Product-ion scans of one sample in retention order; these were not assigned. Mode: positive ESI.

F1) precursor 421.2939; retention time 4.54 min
{"productMz": [421.2905, 419.2715, 418.3218, 406.2492, 405.1740, 337.2267, 293.1900, 291.1261, 265.1274, 171.1297], "I": [100, 32, 12, 12, 13, 12, 13, 10, 10, 12]}

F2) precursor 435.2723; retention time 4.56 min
{"productMz": [435.2665, 433.2595, 433.2202, 416.1934, 399.2319, 359.2018, 335.1782, 221.0992, 217.0879, 101.0608], "I": [100, 12, 8, 8, 8, 10, 8, 8, 11, 9]}

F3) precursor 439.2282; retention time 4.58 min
{"productMz": [379.1774, 364.1182, 305.2083, 252.1275, 245.1603, 209.1231, 177.0912, 176.1150, 175.1524, 119.0882], "I": [97, 69, 64, 63, 63, 65, 59, 56, 77, 100]}

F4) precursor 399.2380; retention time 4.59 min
{"productMz": [399.2403, 341.2070, 311.2266, 289.1454, 232.1283, 228.1426, 219.1298, 211.1389, 181.0163, 125.0965], "I": [100, 22, 17, 17, 20, 19, 18, 26, 25, 17]}

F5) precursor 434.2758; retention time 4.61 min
{"productMz": [434.2739, 432.2472, 417.2566, 351.1218, 333.1306, 245.1430, 190.0325, 173.0829, 165.0779, 99.0805], "I": [75, 50, 100, 64, 56, 59, 69, 71, 58, 62]}

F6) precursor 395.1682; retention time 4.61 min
{"productMz": [395.1627, 337.2377, 295.2188, 293.1673, 241.0741, 224.9697, 194.1009, 193.0882, 165.1240, 121.0989], "I": [100, 24, 31, 24, 26, 33, 23, 32, 27, 30]}

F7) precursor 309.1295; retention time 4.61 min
{"productMz": [307.2276, 292.2046, 291.1931, 273.1840, 179.1460, 175.0793, 165.0845, 148.0837, 97.0981, 95.0839], "I": [47, 39, 62, 52, 86, 93, 47, 21, 100, 58]}

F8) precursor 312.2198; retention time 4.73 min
{"productMz": [310.2344, 279.1967, 277.1862, 271.2738, 251.1412, 211.0900, 207.1085, 189.1109, 155.1814, 147.1148], "I": [91, 83, 76, 57, 95, 64, 100, 69, 59, 63]}

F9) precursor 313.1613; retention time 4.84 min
{"productMz": [313.1578, 295.2278, 293.2074, 283.1666, 170.1250, 163.1589, 163.0685, 152.1504, 146.0728, 111.0820], "I": [100, 11, 12, 11, 16, 13, 9, 11, 11, 8]}

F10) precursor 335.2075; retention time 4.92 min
{"productMz": [317.2275, 273.2284, 195.2081, 173.1327, 172.1383, 171.1371, 151.0743, 133.0855, 119.0849, 109.1029], "I": [14, 16, 38, 19, 21, 100, 19, 18, 15, 17]}

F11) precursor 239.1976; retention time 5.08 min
{"productMz": [239.1979, 195.0990, 193.1275, 181.0991, 164.9915, 163.1489, 163.0698, 149.1290], "I": [100, 10, 10, 9, 10, 2, 8, 8]}

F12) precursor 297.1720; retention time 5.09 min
{"productMz": [279.2310, 277.2143, 163.1474, 155.1813, 151.1425, 143.0031, 129.0911, 113.1382, 99.1184, 85.1023], "I": [13, 15, 17, 20, 10, 16, 12, 18, 25, 100]}

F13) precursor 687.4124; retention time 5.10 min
{"productMz": [621.3447, 344.1740, 291.1015, 283.2210, 207.1151, 185.1297, 177.1110, 172.1419, 171.1373, 109.0653], "I": [21, 18, 16, 28, 20, 27, 26, 34, 100, 18]}

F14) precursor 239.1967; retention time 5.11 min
{"productMz": [239.1986, 213.1463, 212.1730, 179.1830, 167.9971, 139.9240], "I": [100, 41, 20, 5, 15, 6]}

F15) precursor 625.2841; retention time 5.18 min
{"productMz": [625.2886, 623.0342, 622.0342, 545.3255, 529.3099, 528.3163, 527.3185, 477.0023, 446.3239, 445.3139], "I": [91, 13, 15, 12, 6, 9, 73, 7, 15, 100]}

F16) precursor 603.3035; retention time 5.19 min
{"productMz": [603.3025, 463.1880, 463.1475, 379.3051, 330.2996, 283.1699, 229.2157, 225.0080, 149.0957, 146.0937], "I": [100, 64, 71, 50, 41, 40, 52, 84, 45, 40]}

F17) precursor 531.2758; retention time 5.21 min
{"productMz": [415.2075, 277.2155, 267.0898, 199.1024, 139.0706, 135.0828, 133.0634, 120.0897, 119.0871, 118.0893], "I": [100, 35, 40, 35, 38, 46, 65, 44, 45, 75]}

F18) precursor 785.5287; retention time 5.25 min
{"productMz": [770.4868, 534.3949, 391.2758, 372.3303, 371.3256, 275.1601, 270.2630, 269.2656, 268.2625], "I": [1, 1, 1, 18, 61, 1, 1, 14, 100]}

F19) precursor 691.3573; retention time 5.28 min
{"productMz": [691.3555, 551.2051, 511.3875, 467.3542, 363.1795, 357.0829, 229.2129, 225.0051, 221.1316, 145.0503], "I": [67, 46, 41, 39, 29, 55, 94, 100, 29, 31]}

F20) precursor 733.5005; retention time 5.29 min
{"productMz": [731.4152, 691.3339, 394.3139, 393.3057, 372.3283, 371.3282, 335.2994, 269.2644, 268.2633, 225.0058], "I": [7, 16, 19, 83, 7, 55, 12, 17, 100, 9]}

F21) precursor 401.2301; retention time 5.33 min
{"productMz": [397.2037, 379.1853, 371.1549, 341.1984, 262.2444, 261.2412, 225.0081, 215.1342, 187.0259, 107.0709], "I": [19, 50, 21, 60, 31, 100, 19, 22, 65, 62]}

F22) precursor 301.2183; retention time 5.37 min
{"productMz": [301.2191, 283.2052, 282.9982, 282.2395, 274.2201, 273.2257, 244.1721, 237.2269, 109.1072, 105.0693], "I": [100, 14, 6, 7, 5, 19, 10, 9, 9, 8]}

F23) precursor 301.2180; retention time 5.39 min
{"productMz": [301.2202, 299.2269, 299.1707, 273.2250, 259.1734, 258.2569, 183.1669, 183.1378, 113.0585, 102.0615], "I": [100, 9, 7, 7, 7, 8, 6, 7, 10, 11]}

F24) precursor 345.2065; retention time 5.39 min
{"productMz": [328.2008, 327.2009, 240.2338, 235.2148, 203.1295, 135.1171, 126.1379, 123.0735, 113.1341, 104.0670], "I": [37, 100, 29, 13, 12, 12, 15, 15, 16, 13]}

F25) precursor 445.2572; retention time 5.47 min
{"productMz": [423.1711, 408.3237, 306.2734, 305.2675, 211.1352, 204.1391, 195.1259, 151.0972, 133.0862, 89.0649], "I": [3, 3, 13, 100, 3, 3, 5, 14, 5, 3]}

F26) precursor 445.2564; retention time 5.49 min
{"productMz": [428.2887, 351.1512, 306.2721, 305.2668, 285.1628, 243.2297, 225.0017, 193.1934, 151.0991, 83.0891], "I": [6, 8, 23, 100, 10, 6, 5, 5, 22, 5]}

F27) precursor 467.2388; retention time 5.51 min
{"productMz": [445.1366, 442.2033, 435.7614, 424.1787, 408.2061, 407.2047, 328.2529, 327.2476, 317.2046, 99.0821], "I": [4, 6, 4, 5, 6, 45, 17, 100, 5, 4]}

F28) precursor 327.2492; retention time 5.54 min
{"productMz": [327.2484, 309.3109, 309.2052, 308.2923, 297.1805, 268.2669, 235.2190, 181.1227, 179.1393, 97.1006], "I": [100, 7, 12, 13, 9, 18, 9, 6, 6, 7]}

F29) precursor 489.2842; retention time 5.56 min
{"productMz": [430.2533, 411.1905, 410.3517, 407.3320, 393.3169, 351.3063, 350.2965, 349.2904, 195.1193, 133.0859], "I": [8, 8, 18, 8, 24, 8, 21, 100, 37, 9]}

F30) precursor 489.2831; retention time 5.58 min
{"productMz": [429.2532, 411.2186, 410.3470, 394.3260, 393.3185, 350.3011, 349.2933, 195.1230, 177.1104, 133.0855], "I": [5, 3, 9, 3, 4, 25, 100, 19, 4, 7]}

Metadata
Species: Homo sapiens
Instrument: maXis
Preparation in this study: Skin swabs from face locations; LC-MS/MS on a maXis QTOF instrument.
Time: day 14, 4 hours after use
Material: facial skin swab
Treatment: Colgate facial cleanser
Project: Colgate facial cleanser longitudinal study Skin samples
